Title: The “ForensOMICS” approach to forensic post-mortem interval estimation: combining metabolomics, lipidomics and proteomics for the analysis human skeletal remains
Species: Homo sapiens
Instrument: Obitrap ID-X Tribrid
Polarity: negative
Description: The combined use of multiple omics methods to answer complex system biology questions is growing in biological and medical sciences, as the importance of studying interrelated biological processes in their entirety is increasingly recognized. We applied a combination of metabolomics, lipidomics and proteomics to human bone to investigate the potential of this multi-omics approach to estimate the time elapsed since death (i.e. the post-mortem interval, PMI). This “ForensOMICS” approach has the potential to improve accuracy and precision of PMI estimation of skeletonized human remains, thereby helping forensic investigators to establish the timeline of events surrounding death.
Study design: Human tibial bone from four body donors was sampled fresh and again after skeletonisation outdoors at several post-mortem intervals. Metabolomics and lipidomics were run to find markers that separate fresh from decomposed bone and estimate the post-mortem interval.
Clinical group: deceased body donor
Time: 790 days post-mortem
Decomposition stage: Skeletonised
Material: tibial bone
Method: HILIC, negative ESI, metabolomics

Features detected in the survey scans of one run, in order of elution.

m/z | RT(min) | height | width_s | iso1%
714.841 | 12.27 | 3.7e4 | 67 | -
1087.747 | 12.27 | 3.5e4 | 13 | 56
993.637 | 12.27 | 3.2e4 | 15 | -
871.630 | 12.28 | 5.8e4 | 30 | 47
916.669 | 12.28 | 5.0e4 | 10 | -
1050.799 | 12.28 | 4.7e4 | 28 | 75
937.699 | 12.28 | 4.5e4 | 22 | -
873.699 | 12.28 | 2.6e4 | 17 | -
882.660 | 12.28 | 2.3e4 | 22 | -
937.626 | 12.29 | 1.2e5 | 117 | -
1092.846 | 12.29 | 4.6e4 | 29 | -
958.716 | 12.30 | 2.8e4 | 20 | -
997.683 | 12.31 | 4.5e4 | 15 | -
838.781 | 12.31 | 3.7e4 | 18 | -
778.809 | 12.31 | 2.5e4 | 13 | -
780.823 | 12.36 | 5.7e4 | 116 | -
633.342 | 12.36 | 3.0e4 | 9 | -
842.791 | 12.36 | 2.5e4 | 33 | -
688.765 | 12.37 | 2.4e4 | 32 | -
620.778 | 12.38 | 2.3e4 | 35 | -
782.828 | 12.40 | 2.4e4 | 18 | -
1121.872 | 12.47 | 6.2e4 | 5 | -
561.345 | 12.47 | 2.3e4 | 9 | -
1116.876 | 12.48 | 4.2e4 | 6 | 85
772.795 | 12.49 | 3.1e4 | 23 | -
1122.874 | 12.50 | 3.9e4 | 6 | -
1052.872 | 12.50 | 3.3e4 | 6 | -
751.407 | 12.52 | 2.7e4 | 23 | -
1069.876 | 12.53 | 2.4e4 | 8 | -
913.605 | 12.54 | 2.4e4 | 3 | -
873.697 | 12.55 | 2.4e4 | 5 | -
1070.878 | 12.56 | 2.3e4 | 5 | -
466.300 | 12.57 | 3.6e4 | 26 | -
1197.001 | 12.57 | 2.7e4 | 8 | -
502.848 | 12.57 | 2.4e4 | 5 | -
624.791 | 12.58 | 3.3e4 | 95 | -
1128.011 | 12.59 | 1.2e5 | 6 | 88
1174.017 | 12.59 | 8.6e4 | 6 | 95
550.857 | 12.59 | 2.3e4 | 5 | -
1195.998 | 12.61 | 4.0e4 | 7 | -
